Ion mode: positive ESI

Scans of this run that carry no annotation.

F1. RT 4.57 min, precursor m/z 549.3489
**VERY STRONG** 300.187
**STRONG** 299.181 301.188 424.265 425.273 549.349
**MEDIUM** 426.273
**WEAK** 115.965 238.162 298.185 352.242 364.246 403.343 409.268 424.468 452.813 453.495 507.509

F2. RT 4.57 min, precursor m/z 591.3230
**VERY STRONG** 466.238
**STRONG** 467.242 591.324
**WEAK** 132.104 148.077 299.146 344.187 397.668 451.826 451.860 456.815 464.230 468.232 468.257 468.824 475.345 515.320 577.446

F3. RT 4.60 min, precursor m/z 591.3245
**VERY STRONG** 466.232
**STRONG** 344.194 575.315
**MEDIUM** 225.168 275.125 332.107 359.880 361.861 389.063 406.828 446.281 452.216 467.231 472.204 504.794 510.794 517.699 591.328

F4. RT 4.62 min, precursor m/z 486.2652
**VERY STRONG** 361.181 486.263
**STRONG** 430.333
**MEDIUM** 140.109 269.192 273.125 273.226 287.137 301.841 313.919 341.854 346.151 347.399 368.891 372.312 399.901 412.325 426.247

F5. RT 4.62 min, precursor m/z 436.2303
**VERY STRONG** 144.046
**STRONG** 168.098 198.114 219.925 269.915 300.878 302.174 327.891 349.312 355.889 397.037
**MEDIUM** 130.069 188.019 244.030 284.919 286.156 391.847 395.021

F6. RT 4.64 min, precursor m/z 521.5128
**VERY STRONG** 442.483 498.493
**STRONG** 124.079 166.089 185.118 289.025 321.194 331.186 347.080 391.828 425.835 429.820 443.854 472.806 501.669 507.512 516.129 519.305

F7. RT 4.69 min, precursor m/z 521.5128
**VERY STRONG** 451.497 498.497 519.317
**STRONG** 121.087 166.091 188.103 197.076 302.894 328.883 406.872 420.325 424.383 424.661 432.663 440.427 451.306 456.560 482.689

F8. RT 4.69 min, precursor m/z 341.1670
**VERY STRONG** 210.113
**STRONG** 240.056 299.909
**MEDIUM** 150.096 182.049 203.926 229.068 258.061 269.973 275.901 288.903 293.212 294.908 300.925 301.894 303.136 332.067 336.221

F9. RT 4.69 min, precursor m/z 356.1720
**VERY STRONG** 240.127
**STRONG** 208.101 222.047
**MEDIUM** 166.088 177.063 230.923 240.058 241.138 248.934 260.882 260.927 296.931 306.901 312.917 314.220 325.399 326.124 347.126

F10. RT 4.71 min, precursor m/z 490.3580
**VERY STRONG** 430.339 488.307
**STRONG** 273.223 326.890 412.322 428.850 431.330 490.357
**MEDIUM** 128.073 143.090 215.126 313.910 325.180 357.212 359.907 378.230 394.329 396.874

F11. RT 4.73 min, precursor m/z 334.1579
**VERY STRONG** 150.091 275.179 291.906 312.919
**STRONG** 189.098 215.956 260.914 262.927 269.914 273.941 276.895 280.145 290.902 300.913 313.126 317.938 331.134 332.137

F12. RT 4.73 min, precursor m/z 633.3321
**VERY STRONG** 315.171 633.333
**MEDIUM** 124.075 297.160 313.152 316.177 341.151 631.321
**WEAK** 175.090 295.161 298.185 306.152 339.121 342.147 359.865 469.842 482.802 561.125
